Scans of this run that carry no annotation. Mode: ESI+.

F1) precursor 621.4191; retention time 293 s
mz,intensity
120.0342,91
227.9276,106
245.0820,99
264.9603,91
383.9708,101
429.8081,111
442.9164,96
501.7981,128
504.0968,111
621.4152,999

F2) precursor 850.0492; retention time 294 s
mz,intensity
87.0349,118
255.0220,118
382.1789,118
431.9522,115
592.7537,149
608.6262,143
675.9954,184
807.9122,143
808.0020,999
809.0043,151

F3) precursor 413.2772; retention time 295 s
mz,intensity
168.1143,286
186.1417,281
187.1383,297
221.1192,270
249.1946,229
270.1493,260
358.2628,255
373.2815,999
374.2863,297
395.2718,234

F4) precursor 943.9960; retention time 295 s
mz,intensity
226.9580,269
395.2672,999
456.1703,319
459.4792,281
486.2797,306
488.8990,293
498.0686,312
585.8106,325
621.1810,293
830.4977,262

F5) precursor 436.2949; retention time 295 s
mz,intensity
180.9929,63
182.9851,42
317.2266,80
373.2871,48
395.2658,999
396.2716,217
397.2683,95
413.2784,151
414.2784,71
415.2859,42

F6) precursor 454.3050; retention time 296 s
mz,intensity
146.0447,215
191.1138,183
260.9646,248
303.1170,191
317.2299,183
373.2833,207
374.2966,244
395.2633,999
396.2666,430
413.2682,455

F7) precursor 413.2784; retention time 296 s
mz,intensity
152.1049,224
163.1096,199
258.2101,228
274.2308,270
295.1996,220
317.2254,245
341.2281,220
373.2843,999
374.2916,448
375.2882,357

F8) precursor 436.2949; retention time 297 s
mz,intensity
145.1129,45
180.9892,76
317.2151,93
373.2850,69
374.2973,102
395.2665,999
396.2693,265
397.2820,64
413.2814,198
414.2775,68

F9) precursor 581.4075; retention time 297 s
mz,intensity
102.0922,202
207.0614,193
314.1233,193
373.2911,220
374.2787,220
395.0472,237
395.2632,999
396.2689,211
411.4002,202
507.7628,211

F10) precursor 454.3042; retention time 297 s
mz,intensity
161.1356,188
223.7819,193
265.2518,202
305.2587,211
374.2805,269
394.3829,193
395.2650,999
396.2683,327
413.2731,345
414.2816,340

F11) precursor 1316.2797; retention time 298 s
mz,intensity
395.2654,999
396.2705,314
397.2815,101
413.2793,215
414.2765,88
573.7248,71
943.9891,324
944.9925,246
946.0065,87
1128.8119,75

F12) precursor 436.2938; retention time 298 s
mz,intensity
146.0240,134
148.0188,134
180.8603,146
180.9881,707
182.9836,277
352.2383,136
395.2669,999
396.2650,255
413.2719,215
414.2584,198

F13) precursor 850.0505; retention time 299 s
mz,intensity
134.0332,312
234.9303,349
245.9377,270
247.9832,301
389.1473,264
545.8125,254
675.9874,259
807.9999,999
808.9865,581
810.0170,259

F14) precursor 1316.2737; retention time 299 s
mz,intensity
167.0835,188
271.7544,163
321.1462,150
395.2668,999
396.2666,460
413.2710,172
807.7132,157
833.5399,150
943.9977,244
1062.6147,160

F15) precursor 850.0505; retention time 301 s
mz,intensity
235.2966,203
339.9571,189
400.3736,207
411.9816,203
451.9462,184
462.0551,193
523.9998,184
657.9709,207
709.1386,221
807.9984,999

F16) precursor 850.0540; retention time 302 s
mz,intensity
299.1385,265
379.0338,208
431.9398,186
499.8205,225
550.7064,195
563.9859,199
632.2174,195
687.0596,239
807.9999,999
809.0142,331

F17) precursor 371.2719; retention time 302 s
mz,intensity
134.0933,559
136.0785,601
147.1185,601
173.1527,548
202.1083,591
205.1044,580
244.1727,548
283.8521,644
305.2485,548
315.2076,999

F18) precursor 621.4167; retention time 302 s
mz,intensity
273.1279,202
294.8443,197
297.2517,207
299.2452,262
313.1964,197
341.2430,202
400.7086,207
510.1114,267
619.4150,439
621.4117,999

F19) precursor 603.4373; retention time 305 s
mz,intensity
158.9977,53
202.8161,54
221.0984,56
311.8802,57
313.2138,999
313.3018,54
313.3828,55
314.2141,203
331.2255,610
332.2274,83

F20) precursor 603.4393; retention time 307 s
mz,intensity
194.2439,143
206.1174,124
268.9664,136
313.2133,999
314.2198,308
315.1541,130
331.2292,289
332.2299,155
362.0701,124
488.3315,140

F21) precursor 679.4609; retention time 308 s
mz,intensity
103.1123,80
135.0005,56
316.1017,62
325.1427,68
442.2880,103
526.4356,66
655.9713,58
667.4856,62
672.7304,76
679.4588,999

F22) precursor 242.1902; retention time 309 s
mz,intensity
76.0630,192
81.9117,188
137.1060,188
160.0636,196
168.1220,158
170.0950,427
171.1064,999
172.1082,215
206.9669,196
242.1932,277

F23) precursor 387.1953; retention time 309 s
mz,intensity
123.1196,185
147.1218,203
175.0173,999
185.1140,198
188.1402,198
196.1180,180
199.1313,185
220.1702,203
227.0389,203
275.9903,180

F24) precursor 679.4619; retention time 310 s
mz,intensity
340.0931,37
390.7709,30
437.1907,47
438.1974,60
451.8177,30
488.3185,33
491.7594,32
495.0840,30
609.5839,32
679.4573,999

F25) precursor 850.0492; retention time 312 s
mz,intensity
422.2617,29
437.1925,999
437.2563,43
437.8468,29
438.1939,230
675.9676,50
676.9681,31
807.9972,215
808.0875,38
809.0026,28

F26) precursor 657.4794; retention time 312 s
mz,intensity
150.9315,377
217.0834,584
286.8072,377
300.9864,386
330.9574,565
437.1940,999
438.2001,679
439.1992,386
528.1635,462
590.9331,396

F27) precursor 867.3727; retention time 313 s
mz,intensity
289.2188,33
301.1003,47
312.9041,42
319.8674,39
437.1874,56
453.0261,47
453.1672,999
454.1723,396
455.1702,81
456.1684,108

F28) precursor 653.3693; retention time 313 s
mz,intensity
259.9112,71
262.7715,61
305.1163,57
329.2434,64
400.3660,71
437.1934,999
438.1916,240
439.1921,118
453.5006,61
567.1368,78

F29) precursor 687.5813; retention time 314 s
mz,intensity
169.0524,292
183.9489,252
191.1112,213
229.0678,228
242.0519,237
346.2133,242
412.1233,262
437.1972,999
438.1943,331
462.0298,242

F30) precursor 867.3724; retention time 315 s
mz,intensity
194.9241,90
208.2115,82
215.0822,82
295.8293,102
318.0085,84
437.1972,155
453.0895,93
453.1666,999
454.1684,280
455.1670,280

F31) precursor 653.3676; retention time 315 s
mz,intensity
141.0043,240
239.1684,168
241.1486,156
289.0089,195
295.1655,160
414.2593,156
437.1918,999
438.1923,332
443.2724,164
533.1057,187

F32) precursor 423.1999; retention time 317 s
mz,intensity
95.0488,150
98.9633,135
143.9954,161
157.9654,135
194.1024,176
223.0917,141
266.8424,153
313.2103,153
332.2184,147
423.1978,999

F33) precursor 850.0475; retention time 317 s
mz,intensity
135.0005,196
136.0060,266
258.9429,201
335.7647,249
368.9742,292
437.2024,288
675.9776,231
807.9965,999
809.0036,253
843.8171,205

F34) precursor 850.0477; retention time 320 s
mz,intensity
136.0756,190
183.9785,222
319.2162,218
372.1141,206
478.1507,206
543.9639,233
583.9720,206
675.9857,299
808.0008,999
809.0059,431

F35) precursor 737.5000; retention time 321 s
mz,intensity
161.0118,145
381.1756,141
381.9570,167
437.1797,150
464.1583,141
472.9814,189
485.7576,180
603.1732,198
643.7693,150
737.4954,999

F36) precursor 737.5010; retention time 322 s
mz,intensity
128.9510,132
226.9521,108
258.9110,94
337.8981,103
391.2116,108
433.9316,96
466.9196,99
581.0228,118
597.1712,103
737.5022,999

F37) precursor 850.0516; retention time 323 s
mz,intensity
175.9980,190
358.0219,171
408.8651,171
437.1910,999
438.1927,175
439.1935,198
543.9473,171
557.1940,187
807.9914,638
809.0135,307

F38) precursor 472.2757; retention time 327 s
mz,intensity
120.0588,999
121.0634,474
122.0548,577
122.1014,422
146.0759,784
204.0140,388
266.1666,439
315.1647,431
323.2256,405
360.8214,448

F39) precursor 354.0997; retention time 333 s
mz,intensity
97.0285,290
105.0738,383
113.0816,290
211.0788,514
227.1560,430
247.1504,420
273.0916,345
274.8211,290
296.2986,999
337.0973,392

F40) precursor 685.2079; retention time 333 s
mz,intensity
242.9258,82
268.8130,77
284.9260,83
298.0435,119
354.0987,999
354.1549,85
355.0980,185
356.1005,250
357.1057,97
606.9282,80

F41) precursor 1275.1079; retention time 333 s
mz,intensity
298.0401,170
354.0993,999
355.0042,198
355.1006,312
356.0912,244
357.6717,177
801.9152,191
857.8607,213
943.9888,475
945.0045,195

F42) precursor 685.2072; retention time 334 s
mz,intensity
150.0549,434
192.0891,449
280.9189,387
296.9154,349
298.0308,333
339.0882,395
354.0961,999
356.0993,612
494.2429,403
608.4443,387

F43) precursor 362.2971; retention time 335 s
mz,intensity
102.0921,453
103.1022,245
109.0898,401
117.0654,245
184.1945,229
199.0695,234
202.1044,286
283.2650,229
285.1814,239
340.3154,999

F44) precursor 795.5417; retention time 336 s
mz,intensity
197.1143,206
325.8214,176
332.9771,206
359.0356,176
413.2027,147
476.8243,164
530.7783,151
615.0109,155
641.3024,260
795.5475,999

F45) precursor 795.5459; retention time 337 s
mz,intensity
364.8595,123
369.1790,206
419.8397,140
437.1980,173
454.1152,163
536.7697,156
569.8176,146
591.7459,133
724.6564,130
795.5460,999

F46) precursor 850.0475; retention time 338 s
mz,intensity
155.0027,155
186.0277,165
245.9316,181
275.9538,181
306.9824,155
339.9472,158
438.1844,165
686.0416,155
808.0023,999
809.0170,168

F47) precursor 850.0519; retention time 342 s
mz,intensity
45.9543,243
200.8255,238
383.1517,202
431.9356,197
436.7300,293
530.8694,202
630.9261,215
807.9952,999
808.9988,206
848.3785,238

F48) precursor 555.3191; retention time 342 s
mz,intensity
196.1429,254
201.0709,351
202.9180,227
233.0895,248
251.1241,216
289.1518,999
302.2961,308
314.0031,227
354.8614,281
450.2509,216

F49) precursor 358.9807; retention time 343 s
mz,intensity
88.0199,228
102.1043,327
116.0553,999
117.0567,240
123.1196,257
210.0016,286
233.1584,304
252.8999,257
263.0651,228
299.1487,280

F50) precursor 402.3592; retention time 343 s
mz,intensity
117.0567,126
228.1770,145
240.9013,120
255.9826,118
283.2638,999
283.3023,131
290.8762,115
295.1620,148
316.9409,115
386.3611,140

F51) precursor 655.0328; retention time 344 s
mz,intensity
116.0533,461
117.0541,54
229.9728,129
231.9713,93
239.9683,76
358.9791,999
359.9805,205
360.9769,341
361.9785,61
362.9744,44

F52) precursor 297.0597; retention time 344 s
mz,intensity
45.9637,51
57.0703,45
88.0221,105
115.0541,44
116.0538,999
135.8249,44
148.0255,860
149.0257,55
150.0219,60
220.0992,45

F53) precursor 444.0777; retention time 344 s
mz,intensity
116.0542,999
117.0532,114
118.0501,211
148.0254,943
148.0502,90
149.0314,103
150.0172,114
179.9986,445
181.0004,131
181.9926,90

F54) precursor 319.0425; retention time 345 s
mz,intensity
116.0538,999
117.0519,105
118.0479,229
148.0268,214
154.0254,117
168.0858,132
171.0137,626
188.1046,149
216.0785,115
224.1392,129

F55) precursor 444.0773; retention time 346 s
mz,intensity
116.0538,999
117.0557,94
118.0523,85
148.0253,665
149.0315,64
149.9926,47
150.0199,97
179.9977,274
181.9978,50
341.2440,51

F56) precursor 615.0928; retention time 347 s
mz,intensity
116.0526,155
148.0255,32
171.0153,999
172.0188,102
173.0098,107
189.0270,40
319.0417,485
320.0406,84
321.0347,106

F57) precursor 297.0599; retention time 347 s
mz,intensity
104.0541,83
107.0620,80
116.0537,999
117.0679,83
118.0478,170
148.0241,901
149.0280,101
193.0722,94
248.0584,112
248.9746,103

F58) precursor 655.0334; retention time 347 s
mz,intensity
116.0537,436
229.9729,153
231.9710,67
239.9678,65
241.9668,50
358.9797,999
359.9799,206
360.9798,363
361.9734,34
362.9749,51

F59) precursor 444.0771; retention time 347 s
mz,intensity
101.0751,982
123.1195,753
139.8720,999
143.1011,672
148.0318,720
238.9343,720
266.2086,688
301.1690,720
333.2165,770
361.2939,688

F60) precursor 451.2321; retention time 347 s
mz,intensity
124.0953,310
132.9868,295
210.8849,380
211.8803,310
215.1287,345
284.1804,281
319.0382,302
348.9623,317
380.3364,366
451.2279,999

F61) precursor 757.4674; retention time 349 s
mz,intensity
127.0998,275
273.1177,240
331.1815,215
371.1508,220
373.8589,290
407.1845,310
415.4913,240
511.9644,270
526.8098,295
757.4678,999

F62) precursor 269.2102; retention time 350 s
mz,intensity
57.8928,489
105.0677,999
109.0628,445
133.0667,521
135.0861,456
138.9580,478
150.1329,423
185.1195,467
198.1272,510
259.1576,532

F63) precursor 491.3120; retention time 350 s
mz,intensity
152.8644,236
257.1522,999
257.2037,227
258.1503,404
265.1092,309
275.1577,390
281.1524,236
319.2270,300
327.1629,254
359.2238,245

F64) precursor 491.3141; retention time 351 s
mz,intensity
189.7762,355
209.9353,384
257.1511,999
259.1343,369
263.1482,427
283.2588,434
372.7633,485
380.2242,427
382.2682,355
395.2055,449

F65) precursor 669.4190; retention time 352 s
mz,intensity
233.0946,260
244.1278,304
273.1212,281
311.8347,287
315.8011,260
385.2414,276
385.3525,287
404.1061,364
449.9557,260
669.4181,999

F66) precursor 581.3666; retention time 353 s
mz,intensity
174.0389,290
191.1853,284
196.8433,307
199.0835,278
203.0174,266
243.1224,313
255.7947,284
294.1814,278
353.1428,337
581.3633,999

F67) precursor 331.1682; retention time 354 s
mz,intensity
121.0688,280
121.1009,154
127.0154,305
149.0945,259
171.0352,145
187.0146,210
219.0437,999
220.0536,148
240.2653,299
257.1366,163

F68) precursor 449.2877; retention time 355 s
mz,intensity
127.0325,161
152.9923,231
259.9849,215
266.1991,169
341.8644,239
349.7588,157
401.1726,235
408.3058,169
447.2898,178
449.2850,999

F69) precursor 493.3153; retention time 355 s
mz,intensity
205.0558,173
225.1267,165
241.0774,165
263.1232,206
276.9102,186
359.2505,194
392.0820,219
429.1108,161
485.2840,169
493.3124,999

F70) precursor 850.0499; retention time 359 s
mz,intensity
259.9463,189
299.9442,263
315.1611,303
495.0792,212
561.9676,279
675.9824,193
807.9943,999
808.0893,212
808.9809,444
809.0161,244

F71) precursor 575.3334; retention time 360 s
mz,intensity
124.1219,190
189.0448,234
259.0691,210
277.1803,464
283.1509,190
299.1603,999
300.1617,190
317.1725,262
392.1172,202
570.8392,202

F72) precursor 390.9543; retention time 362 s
mz,intensity
116.0523,999
130.9292,292
133.0718,264
144.0742,247
149.0276,320
259.1575,253
265.8809,427
295.0799,303
316.0768,275
389.2848,303

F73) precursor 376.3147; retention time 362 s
mz,intensity
123.1182,388
128.1126,352
184.1755,245
188.9901,227
246.1313,227
311.2977,999
312.2933,441
368.3560,352
370.3423,232
374.3402,268

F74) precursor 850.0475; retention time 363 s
mz,intensity
129.9813,228
227.9244,249
301.1484,269
474.1766,254
501.8734,228
518.0576,228
543.9822,249
675.9802,223
807.9927,999
809.0027,421

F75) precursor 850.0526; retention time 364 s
mz,intensity
152.9948,248
161.0320,310
183.9542,299
284.1941,282
307.9841,305
415.7960,260
451.8533,265
607.2126,316
696.0046,293
807.9841,999

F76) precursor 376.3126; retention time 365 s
mz,intensity
102.0943,370
108.9921,411
123.1188,741
202.1088,467
207.0614,419
302.2027,758
325.2288,451
368.3481,999
369.3587,572
374.2440,395

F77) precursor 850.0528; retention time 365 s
mz,intensity
175.9899,225
309.2007,243
376.7972,217
429.0612,234
563.9675,323
571.4816,234
592.4965,230
807.9943,999
809.0090,416
809.0604,314

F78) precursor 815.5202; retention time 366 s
mz,intensity
251.0454,137
261.0835,159
287.1981,177
485.4636,140
501.0445,147
504.2126,140
506.4048,137
567.2975,147
782.7220,192
815.5096,999

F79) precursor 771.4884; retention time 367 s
mz,intensity
271.1545,104
278.9740,111
476.5330,104
497.7887,118
575.4183,104
588.8831,111
623.8376,113
686.3820,106
730.4004,106
771.4857,999

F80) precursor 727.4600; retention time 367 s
mz,intensity
155.0795,97
262.1104,79
288.9445,74
368.9572,131
406.2572,74
419.1772,90
636.4576,81
682.9590,77
724.4581,83
727.4584,999

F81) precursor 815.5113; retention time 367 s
mz,intensity
107.9639,211
214.9420,177
227.1259,172
301.1487,327
354.1983,177
476.0986,177
536.9771,190
595.8876,194
813.5634,245
815.5101,999

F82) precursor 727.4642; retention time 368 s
mz,intensity
174.9828,50
259.1224,57
260.9485,55
271.1513,50
287.1476,77
301.1329,54
375.2133,50
437.2588,51
641.3434,106
727.4554,999

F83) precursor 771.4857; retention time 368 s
mz,intensity
219.1762,251
232.2658,257
248.0649,315
290.9645,251
298.8665,257
301.1451,350
335.0177,251
496.1473,275
660.9407,269
771.4835,999

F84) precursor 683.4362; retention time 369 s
mz,intensity
171.0658,81
215.0938,45
227.1229,68
243.1222,63
259.1159,48
331.1636,67
340.3236,63
391.2036,49
523.4625,54
683.4301,999

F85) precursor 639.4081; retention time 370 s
mz,intensity
225.0819,60
260.1646,69
273.1159,107
279.0705,76
287.1436,83
297.0638,93
336.2427,59
417.1809,88
553.3047,62
639.4081,999

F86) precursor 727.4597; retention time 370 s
mz,intensity
133.9849,190
149.1007,186
155.9209,221
267.9848,197
367.2198,194
401.0789,190
406.8030,232
527.8065,190
698.0629,182
727.4556,999

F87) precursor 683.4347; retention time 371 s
mz,intensity
125.9625,177
186.0820,123
340.3059,135
402.2596,121
405.1789,142
407.2929,135
485.7707,121
545.2829,144
615.7365,126
683.4326,999

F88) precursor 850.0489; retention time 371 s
mz,intensity
199.1650,184
283.2788,176
293.1924,172
408.1288,180
411.9332,184
440.9965,180
675.9860,408
696.9801,247
807.9993,999
812.8578,180

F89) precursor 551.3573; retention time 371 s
mz,intensity
47.8971,72
115.9622,121
171.0726,76
175.9889,66
228.9653,79
271.1545,70
287.1442,84
342.1110,75
538.8558,69
551.3564,999

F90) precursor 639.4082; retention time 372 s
mz,intensity
111.0421,95
189.0996,101
194.1163,101
199.0976,93
249.1852,99
361.1240,181
443.1674,102
553.2988,157
636.3693,106
639.4048,999

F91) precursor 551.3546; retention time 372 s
mz,intensity
128.0417,58
172.9353,57
231.7777,64
242.9910,55
361.3850,58
459.1976,60
465.1761,61
465.2473,72
466.2461,79
551.3554,999

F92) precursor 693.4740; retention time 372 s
mz,intensity
295.1859,53
354.0598,48
401.3939,60
404.0699,49
419.1898,91
482.6700,54
546.3198,53
552.0052,45
592.9520,47
693.4733,999

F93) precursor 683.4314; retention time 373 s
mz,intensity
202.0855,528
236.9788,528
272.1550,396
375.0685,415
400.6844,481
440.2353,462
446.0421,415
457.2762,405
482.8974,434
683.4333,999

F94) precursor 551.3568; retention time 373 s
mz,intensity
54.0340,42
117.9592,60
127.0366,129
186.0885,48
287.1476,62
303.1366,48
439.7301,44
465.2341,44
466.2466,61
551.3580,999

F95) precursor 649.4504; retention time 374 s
mz,intensity
302.9507,54
308.7949,49
311.1777,51
344.3048,68
358.9374,52
482.2473,49
595.5913,49
599.8344,52
647.4102,55
649.4486,999

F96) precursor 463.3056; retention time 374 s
mz,intensity
101.9494,79
106.1353,81
140.8176,79
155.0672,87
184.0054,101
326.8424,87
329.1060,95
368.1701,85
403.1982,85
463.3027,999

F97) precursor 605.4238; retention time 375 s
mz,intensity
90.9740,57
215.1259,65
238.9960,48
315.1928,181
316.1985,49
325.2648,52
364.9388,57
479.9410,57
491.2782,50
605.4229,999

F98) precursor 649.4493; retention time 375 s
mz,intensity
155.0697,220
172.9196,324
310.8688,225
317.2386,214
347.2507,263
372.1909,220
391.0186,236
422.8956,230
437.9540,274
649.4475,999

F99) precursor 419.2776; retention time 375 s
mz,intensity
143.0631,192
149.0205,184
177.0662,196
264.1767,244
269.9956,164
333.1770,168
361.1958,192
368.0479,176
378.2010,160
419.2769,999

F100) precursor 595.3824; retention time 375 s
mz,intensity
102.0882,358
135.0560,358
173.1919,328
194.8241,350
219.1909,335
301.1442,932
302.1446,999
347.2359,358
375.1880,328
419.1263,335

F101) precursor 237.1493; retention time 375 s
mz,intensity
93.0588,166
103.0557,112
107.0508,999
149.0594,140
163.1071,115
165.0702,132
171.1184,115
181.0557,126
183.8516,149
223.0709,152

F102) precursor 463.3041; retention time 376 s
mz,intensity
111.0472,216
120.0821,178
127.0415,163
186.1228,154
207.0700,145
275.9606,136
283.0310,157
329.9153,151
347.3139,136
463.3005,999

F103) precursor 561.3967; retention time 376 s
mz,intensity
55.0276,61
225.8201,50
254.9901,48
339.2017,50
357.7696,57
408.9978,47
410.6699,59
416.1491,62
469.1801,48
561.3930,999

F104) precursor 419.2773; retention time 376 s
mz,intensity
151.0317,120
160.9866,117
226.0444,145
243.0996,205
293.1433,219
295.1894,148
300.0341,131
333.1587,194
357.2277,134
419.2747,999

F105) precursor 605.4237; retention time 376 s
mz,intensity
115.0691,235
134.9219,235
162.0084,218
315.2001,222
319.1878,226
342.9251,213
407.7550,235
465.5272,209
558.1951,213
605.4222,999

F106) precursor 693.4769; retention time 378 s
mz,intensity
196.9075,145
281.9238,139
333.2549,142
411.9777,139
491.0842,125
538.7404,128
539.1193,163
561.5857,131
599.6297,128
693.4703,999

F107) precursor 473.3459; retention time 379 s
mz,intensity
167.1377,169
184.1108,95
195.0186,123
200.0114,104
219.1290,91
301.1382,108
305.1531,97
409.3561,93
427.9366,108
473.3434,999

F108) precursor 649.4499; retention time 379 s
mz,intensity
110.9792,82
250.1790,112
281.1791,99
357.1863,84
424.2269,82
427.1383,77
570.0885,101
588.0336,84
631.1616,84
649.4506,999

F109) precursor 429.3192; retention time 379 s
mz,intensity
80.9920,180
100.0453,176
135.0861,226
184.1405,226
212.1065,172
241.1176,191
261.1286,199
281.2058,215
308.1518,191
429.3139,999

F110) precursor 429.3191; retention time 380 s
mz,intensity
97.0109,239
128.9826,221
133.1018,261
201.1361,203
202.1109,195
261.1415,217
299.7584,217
307.0872,203
315.1719,212
429.3159,999

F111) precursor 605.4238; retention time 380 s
mz,intensity
111.0317,142
117.0891,118
275.1446,123
358.1839,121
364.2284,128
374.1057,130
374.1826,111
476.0294,116
496.2849,104
605.4224,999

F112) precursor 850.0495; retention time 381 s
mz,intensity
145.9966,288
320.9183,303
348.2716,197
432.8585,202
451.9624,207
538.5974,255
590.1447,216
693.9887,202
807.9882,999
808.9738,293

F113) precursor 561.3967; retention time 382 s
mz,intensity
129.9882,134
134.9959,131
170.9389,170
192.9562,134
239.0976,122
398.9136,119
472.8344,184
490.0087,146
502.9309,178
561.3939,999

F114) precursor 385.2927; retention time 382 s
mz,intensity
107.0827,278
115.0777,331
180.0823,337
198.9432,304
199.1594,311
255.1427,278
308.2531,265
366.2214,298
382.2410,324
385.2922,999

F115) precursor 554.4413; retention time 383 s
mz,intensity
102.0906,160
123.1177,127
283.2651,177
284.2654,159
284.8453,82
300.2926,119
340.3200,999
341.3229,150
366.3432,93
498.9752,80

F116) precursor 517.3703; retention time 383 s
mz,intensity
127.0393,164
226.8411,161
246.9721,161
247.0847,141
252.0114,158
269.0611,158
287.9913,144
343.2178,161
345.7985,141
517.3686,999

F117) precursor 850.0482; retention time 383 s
mz,intensity
132.9892,250
175.0039,223
245.9303,271
340.9414,244
369.3588,255
380.2358,244
563.9541,261
655.9493,212
675.9869,239
807.9951,999

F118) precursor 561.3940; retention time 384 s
mz,intensity
184.8920,198
244.1589,225
313.2033,234
362.1952,189
423.7392,225
442.8198,220
449.7699,180
512.3386,180
558.5054,180
561.3929,999

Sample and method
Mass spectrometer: maXis
Dose: 10 µM
Run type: standard
Extract: methanol
Dataset: NIH Pharmacologically Active Library
